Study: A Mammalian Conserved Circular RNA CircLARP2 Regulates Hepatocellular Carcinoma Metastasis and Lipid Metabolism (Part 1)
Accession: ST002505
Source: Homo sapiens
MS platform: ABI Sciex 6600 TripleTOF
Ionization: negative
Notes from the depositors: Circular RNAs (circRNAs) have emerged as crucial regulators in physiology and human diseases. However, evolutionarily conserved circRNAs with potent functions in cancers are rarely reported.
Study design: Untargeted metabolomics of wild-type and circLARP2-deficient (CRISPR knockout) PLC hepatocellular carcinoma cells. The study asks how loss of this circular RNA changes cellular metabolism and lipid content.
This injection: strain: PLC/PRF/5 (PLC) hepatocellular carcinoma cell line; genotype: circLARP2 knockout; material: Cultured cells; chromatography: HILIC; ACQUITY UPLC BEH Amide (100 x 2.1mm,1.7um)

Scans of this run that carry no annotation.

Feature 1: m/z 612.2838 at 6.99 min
mz,intensity
269.0814,11
294.0322,11
375.0231,11
391.1494,11
486.9163,11
492.1766,11
531.1172,11
612.2905,100

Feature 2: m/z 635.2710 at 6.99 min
mz,intensity
375.0448,20
493.0592,40
591.2205,20
635.2656,100

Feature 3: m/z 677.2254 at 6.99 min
mz,intensity
132.0286,100
154.0594,25
307.0984,25

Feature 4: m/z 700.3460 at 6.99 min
mz,intensity
154.0629,60
155.0621,20
179.0486,20
180.0522,20
281.0827,60
282.0896,60
341.1027,80
342.0922,20
342.1104,40
343.1117,20
383.1208,40
384.1171,40
444.1319,40
679.2880,100

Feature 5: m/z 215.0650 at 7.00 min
mz,intensity
78.9601,100

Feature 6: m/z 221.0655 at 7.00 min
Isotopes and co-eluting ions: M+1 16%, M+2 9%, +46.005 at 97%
mz,intensity
41.0039,50
59.0082,50
59.0169,50
73.0290,100
78.9526,50
87.0052,50

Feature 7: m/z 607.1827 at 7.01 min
mz,intensity
61.9906,100
179.0561,6
281.0780,3
341.1104,5
383.1207,3
425.1212,3
607.1761,8

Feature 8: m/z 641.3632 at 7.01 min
mz,intensity
61.9840,14
154.0541,7
281.0803,7
341.1027,14
384.1252,7
597.3176,7
607.1588,14
607.2593,7
611.3416,14
641.3574,100

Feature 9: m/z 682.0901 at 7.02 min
mz,intensity
61.9906,60
61.9962,40
111.0206,20
114.0180,40
210.9950,20
337.0198,20
337.0533,60
337.0585,20
344.0336,40
461.1591,40
461.1863,100
558.0061,40
570.0931,80
588.0949,40

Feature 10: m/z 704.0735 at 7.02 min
mz,intensity
111.0117,20
240.1080,40
307.1058,20
337.0482,100
337.0637,20
344.0232,40
366.0218,40
461.1893,20
557.9828,20
570.0830,20
682.0813,60
682.1254,40
682.2611,60
683.1129,40

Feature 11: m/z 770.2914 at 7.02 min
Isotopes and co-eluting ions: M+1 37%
mz,intensity
154.0576,7
225.1003,100
226.1070,4
341.1078,7
425.1241,7
682.0776,4
704.0463,7
704.0798,4
770.2894,7

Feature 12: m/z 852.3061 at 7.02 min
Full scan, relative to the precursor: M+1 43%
mz,intensity
225.0939,11
281.0803,4
307.1156,100
341.0974,4
425.1328,7
443.1314,7
631.2769,4
770.4415,4
793.0190,4
852.3060,14

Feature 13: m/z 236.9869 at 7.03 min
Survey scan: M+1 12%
mz,intensity
43.0000,100
120.9732,25
138.9862,50
155.0621,25

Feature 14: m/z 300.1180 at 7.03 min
mz,intensity
78.9564,50
87.0537,25
104.0335,25
113.0314,50
118.0470,100
118.0546,25
125.0673,25
128.0374,25
130.0502,100
144.0745,50
157.9891,25
172.0784,50
182.0924,75
200.1054,50

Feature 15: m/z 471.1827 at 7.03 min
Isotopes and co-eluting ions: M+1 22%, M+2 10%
mz,intensity
96.0068,7
113.0299,11
145.0628,24
154.0577,100
189.0770,14
190.0637,14
196.0809,7
207.0864,7
225.0477,7
234.0525,7
242.0783,11
251.0847,40
342.1390,14
351.1435,46

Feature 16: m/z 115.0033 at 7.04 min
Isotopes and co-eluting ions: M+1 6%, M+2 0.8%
mz,intensity
97.9315,100

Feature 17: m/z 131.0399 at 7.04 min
mz,intensity
41.0057,100

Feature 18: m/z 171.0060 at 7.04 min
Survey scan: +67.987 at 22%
mz,intensity
78.9564,100

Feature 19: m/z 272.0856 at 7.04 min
mz,intensity
78.9577,100
96.9688,5
143.0492,5
171.0055,12

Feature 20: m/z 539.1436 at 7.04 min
mz,intensity
78.9552,67
96.9702,33
118.0546,33
124.0479,33
128.0278,33
161.0486,67
171.0000,33
176.0474,33
247.0863,67
247.1018,100
380.9430,33

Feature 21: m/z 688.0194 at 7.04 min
mz,intensity
111.0192,9
135.0275,9
150.0346,9
396.1061,9
445.1482,9
539.2699,9
539.3090,9
568.0720,9
688.0174,100

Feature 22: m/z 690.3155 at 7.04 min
mz,intensity
154.0612,20
383.1209,20
584.9746,20
675.2948,40
688.0137,20
690.3155,100

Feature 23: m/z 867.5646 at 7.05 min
mz,intensity
321.1232,50
321.1383,50
805.9036,50
822.0995,50
822.1479,100

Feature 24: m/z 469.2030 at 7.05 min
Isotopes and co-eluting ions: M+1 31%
mz,intensity
114.0540,25
128.0342,50
140.0334,25
170.0916,25
183.0378,25
225.0455,25
227.1160,100
239.1163,25
257.1142,25
257.1277,50
324.1190,25
354.1172,25
358.1770,50
370.1654,25

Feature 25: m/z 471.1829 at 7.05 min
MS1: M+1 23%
mz,intensity
96.0096,5
113.0343,4
154.0629,100
155.0726,4
181.0585,4
189.0789,4
190.0617,12
207.0883,4
234.0439,4
251.0758,38
268.1096,4
334.1087,4
351.1382,37
471.1828,12

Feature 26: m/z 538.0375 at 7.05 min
mz,intensity
96.9647,16
113.0269,16
150.0449,32
154.0594,100
170.9981,16
174.9826,16
190.0598,16
192.9864,16
210.9950,16
251.0758,65
268.1027,16
269.0814,16
334.1113,32
351.1434,49

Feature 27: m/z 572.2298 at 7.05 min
mz,intensity
291.0617,18
291.0785,18
308.0965,37
308.1138,28
325.1215,18
351.1277,18
351.1382,18
351.1513,18
352.1289,18
408.1686,67
452.1901,28
471.1767,28
528.2067,60
572.2357,100

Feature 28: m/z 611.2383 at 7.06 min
mz,intensity
61.9851,33
89.0220,33
100.0410,67
101.0216,33
119.0368,100
160.0622,67
169.0614,67
220.0754,33
280.0236,33
308.0866,33
390.1468,67
408.1686,67
572.2189,100
572.2559,67

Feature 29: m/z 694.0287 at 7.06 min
mz,intensity
225.0434,25
344.0415,50
366.0084,50
366.0245,50
445.9578,25
560.0361,50
634.0656,25
650.0481,50
650.0768,50
650.9548,25
651.0121,100
672.0379,100
672.3329,25

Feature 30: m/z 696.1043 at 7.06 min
mz,intensity
254.1084,4
407.9954,4
408.0210,9
428.9920,4
475.1961,17
475.2298,4
576.2527,9
650.0445,4
672.0488,4
678.2336,4
693.8788,4
694.3157,9
696.1052,100

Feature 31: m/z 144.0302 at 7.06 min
mz,intensity
99.9300,100

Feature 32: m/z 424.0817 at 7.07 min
mz,intensity
128.0294,100
158.0456,100
177.9785,100
181.0566,100
225.0392,100

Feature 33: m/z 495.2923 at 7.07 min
mz,intensity
114.0525,50
128.0294,100
141.0629,50
167.0468,50
169.0596,50
183.0416,50
185.0565,50
203.0499,100
225.0350,50
247.0752,50
247.0929,100
304.0502,50
326.0901,50

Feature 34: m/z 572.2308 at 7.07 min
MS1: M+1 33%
mz,intensity
114.0585,7
154.0594,7
185.0565,7
229.0705,7
251.0735,7
280.0119,7
291.0689,36
308.1064,22
333.1309,15
352.1157,15
408.1629,36
452.1871,22
528.2035,36
572.2323,100

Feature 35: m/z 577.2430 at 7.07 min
mz,intensity
225.0160,20
225.0413,20
269.0721,100
269.0837,20
291.0689,20
356.1482,40
408.1430,20
447.1426,20
458.0625,20
528.1744,20
529.2244,20
572.2189,80
572.2424,40
577.2380,100

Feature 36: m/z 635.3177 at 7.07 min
mz,intensity
225.0371,33
408.1544,33
480.0573,33
485.2682,67
515.2597,67
545.2970,67
577.2245,33
635.3187,100

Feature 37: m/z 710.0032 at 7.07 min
mz,intensity
154.0559,50
462.1827,50
515.2788,50
517.0793,50
560.0394,50
709.9982,100

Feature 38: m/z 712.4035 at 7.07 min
mz,intensity
408.0096,11
445.0236,11
622.1733,11
635.2160,11
650.1592,11
680.0975,22
680.1232,11
681.0909,11
682.3824,11
712.4002,100

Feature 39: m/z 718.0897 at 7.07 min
mz,intensity
647.0709,25
700.0627,100
700.0962,50
701.0594,25
712.1077,50
712.1489,25
712.3140,25
712.3965,75
712.4227,25
713.1542,25
718.0859,25

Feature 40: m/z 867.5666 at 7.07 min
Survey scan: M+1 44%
mz,intensity
700.0739,4
712.1265,4
712.3927,4
822.0833,4
867.5643,100

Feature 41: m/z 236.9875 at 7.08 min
mz,intensity
43.0009,100
93.0437,20
110.0736,80
120.9731,60
138.9845,40
138.9960,40
154.0611,20
218.8575,20

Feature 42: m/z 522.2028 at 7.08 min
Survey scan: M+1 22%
mz,intensity
161.0610,9
211.0358,11
228.0656,10
241.0473,10
258.0726,25
275.1005,14
302.0956,7
328.1255,31
340.1197,7
358.1396,74
402.1638,49
460.1607,17
478.1717,79
522.1976,100

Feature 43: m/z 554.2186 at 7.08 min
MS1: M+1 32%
mz,intensity
142.0509,3
171.0789,5
228.0592,3
241.0451,3
258.0771,5
302.1029,3
328.1281,3
358.1263,7
402.1441,7
460.1547,3
478.1717,5
492.1951,3
522.2137,19
554.2151,100

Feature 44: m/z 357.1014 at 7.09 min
mz,intensity
75.0103,50
87.0052,25
128.0294,50
131.0343,25
131.0456,25
154.0594,25
161.0415,25
187.0595,25
187.0730,50
187.0883,25
225.0519,50
242.1177,25
257.1166,25
357.0982,100

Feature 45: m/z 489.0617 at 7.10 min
mz,intensity
181.0510,16
225.0435,100
241.0213,16
312.1597,33
397.1668,16
415.1849,16
429.2512,16
445.2402,49
485.0609,16

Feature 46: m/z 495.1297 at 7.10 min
mz,intensity
114.0510,50
128.0310,50
185.0490,50
225.0456,100
229.0769,50
287.0079,50
300.1646,50

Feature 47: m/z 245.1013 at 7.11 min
mz,intensity
78.9577,60
80.9604,60
85.0296,100
111.0088,40

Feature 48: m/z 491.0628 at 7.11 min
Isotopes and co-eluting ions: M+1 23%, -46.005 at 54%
mz,intensity
78.9614,43
96.0041,11
225.0477,21
225.0835,11
225.1025,11
243.0237,100
243.1003,21

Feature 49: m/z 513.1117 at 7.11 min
mz,intensity
132.0318,33
146.0444,33
225.0161,67
225.0350,33
243.0280,67
269.0215,33
269.0676,33
272.0885,33
304.0454,33
306.0480,33
366.9904,33
384.1034,33
410.8928,33
513.1091,100

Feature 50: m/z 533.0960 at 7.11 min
mz,intensity
225.0287,25
225.0477,100
243.0259,25
276.0617,25
284.9833,25
294.0660,25
326.0318,50
328.0545,50
360.0330,25
369.0606,25
471.0152,25
513.1091,25

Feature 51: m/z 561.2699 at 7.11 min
mz,intensity
202.0821,18
238.1200,9
243.0193,9
243.1003,9
258.0886,9
259.0850,9
316.0920,9
384.9796,9
397.9344,9
486.2314,9
517.1978,9
517.2233,18
543.2484,36
561.2673,100

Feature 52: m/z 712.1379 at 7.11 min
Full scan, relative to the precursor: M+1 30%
mz,intensity
272.9538,4
280.0190,4
407.9870,4
408.0097,4
445.0327,4
540.0370,4
543.2549,8
561.2606,4
653.0432,4
680.1014,8
712.1417,100

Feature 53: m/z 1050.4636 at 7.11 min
mz,intensity
543.2549,5
561.2373,5
712.0667,5
712.1117,20
712.1417,10
712.1717,15
712.4042,15
712.4154,5
713.1395,5
1020.4592,10
1050.4769,100

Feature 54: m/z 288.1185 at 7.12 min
mz,intensity
102.0566,50
128.0341,100
141.0696,50
154.0629,50
158.0933,50
159.0753,100
181.0547,50
200.0795,50
225.0392,50

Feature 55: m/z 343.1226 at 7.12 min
mz,intensity
59.0158,100
61.9851,50
71.0137,50
78.9589,50
113.0687,50
114.0180,50
152.9904,50
154.0611,100
171.0091,50
178.8794,50
185.0909,50
207.0418,50
210.0857,100
259.0216,100

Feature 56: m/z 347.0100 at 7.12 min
mz,intensity
78.9589,100
154.0524,33
166.0911,33
184.1078,33
210.9950,33
215.1484,33
265.0056,67
265.0903,33
328.9916,33

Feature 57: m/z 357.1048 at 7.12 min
mz,intensity
41.9987,25
59.0169,75
75.0140,50
78.9589,50
82.0310,25
108.0545,25
119.0353,50
127.0471,50
128.0373,100
144.0812,50
154.0663,50
225.0497,50
242.1154,50
301.1001,50

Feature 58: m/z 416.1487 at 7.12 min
mz,intensity
113.0343,50
154.0611,50
170.0568,50
181.0604,50
187.0806,50
188.0678,50
225.0497,100
242.1132,50
244.1113,100
245.0804,50
357.1167,100

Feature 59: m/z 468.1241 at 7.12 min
mz,intensity
144.0829,50
164.0349,50
225.0518,75
243.0192,100
249.0803,50
249.0936,50
284.1275,50
339.0763,50
346.1323,50
358.1291,50
376.1450,50
406.1640,50
424.1339,50
468.1224,75

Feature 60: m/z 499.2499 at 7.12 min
mz,intensity
115.0526,50
145.0560,50
225.0413,50
233.0775,100
238.1135,50
242.1482,50
243.0280,100
255.1376,50
339.0815,100
376.1313,50
384.1749,50
406.1583,50
469.2267,50

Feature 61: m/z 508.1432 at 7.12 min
mz,intensity
78.9576,28
78.9651,9
171.0018,100
243.0258,38
243.0915,9
247.1150,9
358.0812,9
508.1461,19

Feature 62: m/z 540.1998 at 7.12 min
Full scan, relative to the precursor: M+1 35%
mz,intensity
78.9576,9
96.9702,9
137.0696,9
142.0560,9
157.0562,19
170.9999,9
171.0109,19
181.0623,9
199.0731,9
229.0832,9
243.0323,9
272.9583,19
426.0257,19
540.1936,100

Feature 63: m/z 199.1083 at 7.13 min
mz,intensity
78.9589,100
96.9702,66

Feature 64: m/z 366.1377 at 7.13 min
mz,intensity
78.9564,67
154.0629,100
167.9852,33
207.1167,33
210.9991,67
251.1114,67

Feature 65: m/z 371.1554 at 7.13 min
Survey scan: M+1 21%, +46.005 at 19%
mz,intensity
59.0147,50
74.0254,50
128.0326,50
153.0634,50
171.0771,50
230.1159,50
242.1088,100
327.1693,50

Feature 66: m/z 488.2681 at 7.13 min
mz,intensity
96.0082,50
104.0392,50
128.0310,25
146.0426,25
153.0738,25
179.0373,50
179.0467,100
181.0472,25
185.0604,25
197.0521,50
225.0518,75
299.0870,75
301.1098,50
444.2473,50

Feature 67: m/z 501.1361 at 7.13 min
mz,intensity
155.0411,50
219.0406,50
467.1531,100
483.2150,50
501.1387,100

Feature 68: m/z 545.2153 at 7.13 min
mz,intensity
96.0082,50
113.0343,25
179.0467,25
299.0870,100
299.0943,25
381.9665,25
425.1850,25
501.1387,25
545.2150,50

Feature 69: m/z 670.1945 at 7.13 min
mz,intensity
124.9997,50
161.0468,50
179.0486,50
243.0126,50
281.0874,100
341.1053,50
383.1290,100
425.1126,50
425.1299,50
443.1255,50
626.3511,50
670.1887,50

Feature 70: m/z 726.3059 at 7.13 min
mz,intensity
461.1863,33
505.1984,11
625.2509,11
682.2686,22
726.2988,100

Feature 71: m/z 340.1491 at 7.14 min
mz,intensity
59.0158,12
62.9647,12
78.9576,24
96.9702,12
109.0382,12
154.0576,100
154.0681,47
165.0677,12
176.0361,12
225.0897,24
243.0301,24

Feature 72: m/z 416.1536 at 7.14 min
mz,intensity
96.0109,100
113.0358,100
154.0593,100
176.0305,100
188.0639,100
225.0644,100
225.0876,100
244.1069,100
282.0659,100
398.1669,100
416.1559,100

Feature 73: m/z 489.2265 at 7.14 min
mz,intensity
128.0310,50
131.0423,50
225.0518,100
265.0079,50
300.1596,50
330.1344,50
415.1761,50
445.2014,100

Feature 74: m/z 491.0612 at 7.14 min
mz,intensity
78.9614,28
225.0455,7
225.0939,7
243.0301,100
265.0056,7
300.1572,7
327.0041,14
409.0177,7

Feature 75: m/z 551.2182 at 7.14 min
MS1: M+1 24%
mz,intensity
78.9614,8
88.0423,27
113.0313,12
168.0234,4
185.0565,12
196.0710,20
202.0800,8
243.0301,20
243.0411,4
268.0865,4
285.1184,100
348.1193,8
445.1421,8
462.1675,12

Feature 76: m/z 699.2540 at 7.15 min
mz,intensity
81.0426,8
154.0611,51
155.0463,8
161.0432,16
179.0505,16
281.0874,39
341.1026,100
383.1125,16
383.1317,16
425.1154,24
425.1473,16
443.1255,24
443.1521,16
682.1107,39

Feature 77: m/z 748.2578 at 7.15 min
mz,intensity
128.0294,25
185.0584,50
203.0619,100
225.0644,25
281.0850,50
341.1000,25
383.1070,25
425.1241,25
443.1344,25
682.1107,25
688.9204,25
699.1446,25
748.2593,50

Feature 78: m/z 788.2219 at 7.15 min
mz,intensity
78.9564,5
243.0279,100
243.0937,8

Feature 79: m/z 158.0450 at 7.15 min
mz,intensity
60.0131,100

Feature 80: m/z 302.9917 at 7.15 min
mz,intensity
78.9576,100
82.9755,33
88.0384,33
95.0605,33
133.0169,67
145.1000,33
172.1410,33
183.9571,33
210.9705,33
256.9587,33

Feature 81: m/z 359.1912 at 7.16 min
mz,intensity
59.0115,67
78.9576,33
96.0123,33
113.0313,33
145.1017,100
152.0758,33
170.0549,33
180.0654,33
226.1493,33
236.1703,33
244.1639,33
272.0861,33
324.1467,100
324.1619,67

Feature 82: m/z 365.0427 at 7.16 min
mz,intensity
59.0158,20
78.9614,40
118.0454,20
128.0373,20
152.9938,100
163.9755,20
165.9752,60
165.9969,20
167.9961,80
171.0697,20
183.9953,40
189.0827,40
193.9831,20
211.9820,80

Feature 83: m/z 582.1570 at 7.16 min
mz,intensity
89.0233,8
119.0337,15
161.0468,15
179.0542,47
221.0645,15
251.0646,8
281.0827,58
281.0992,23
283.0863,8
341.0974,51
383.1207,100
425.1299,23
443.1314,23
580.1551,15

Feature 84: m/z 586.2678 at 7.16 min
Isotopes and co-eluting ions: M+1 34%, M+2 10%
mz,intensity
59.0093,6
119.0337,13
131.0326,6
153.1016,13
153.1155,6
167.0831,6
179.0561,6
220.0837,6
243.0279,13
281.0874,6
302.9877,6
321.1861,19
383.1042,13
586.2665,100

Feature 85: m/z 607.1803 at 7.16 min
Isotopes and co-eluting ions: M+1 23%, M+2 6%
mz,intensity
61.9873,100
78.9564,7
141.0128,3
179.0561,10
281.0874,3
341.0974,10
383.1042,3
385.9754,3
425.1096,3
509.0429,3
586.2495,3
586.2801,10

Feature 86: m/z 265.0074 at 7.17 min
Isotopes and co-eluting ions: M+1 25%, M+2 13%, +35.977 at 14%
mz,intensity
78.9602,100
96.9633,10
96.9675,4

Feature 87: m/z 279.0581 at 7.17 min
mz,intensity
71.0102,50
78.9552,50
96.9550,50
115.0029,100
159.0152,100
265.1431,50

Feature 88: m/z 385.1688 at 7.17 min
mz,intensity
78.9565,100
87.0537,50
111.0059,100
114.0570,50
128.0279,50
128.0422,50
220.8851,50
238.1158,100
385.1700,50

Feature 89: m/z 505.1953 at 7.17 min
mz,intensity
128.0438,11
143.0459,5
167.0451,5
181.0719,5
196.0672,16
228.0552,11
241.0476,11
258.0706,16
328.1157,11
341.1107,11
358.1346,100
448.1507,11
460.1642,11
478.1752,32

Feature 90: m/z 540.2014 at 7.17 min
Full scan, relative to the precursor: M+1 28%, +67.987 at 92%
mz,intensity
86.0250,9
134.0415,9
154.0664,9
157.0545,9
158.9249,18
175.0124,9
243.0259,9
258.0277,9
272.9538,18
328.0393,18
358.1400,36
408.0070,18
426.0201,18
540.1939,100

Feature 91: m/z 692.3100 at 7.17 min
mz,intensity
147.0276,12
329.0556,12
448.1655,12
540.1972,23
540.2168,35
594.9850,12
631.9836,12
692.3108,100
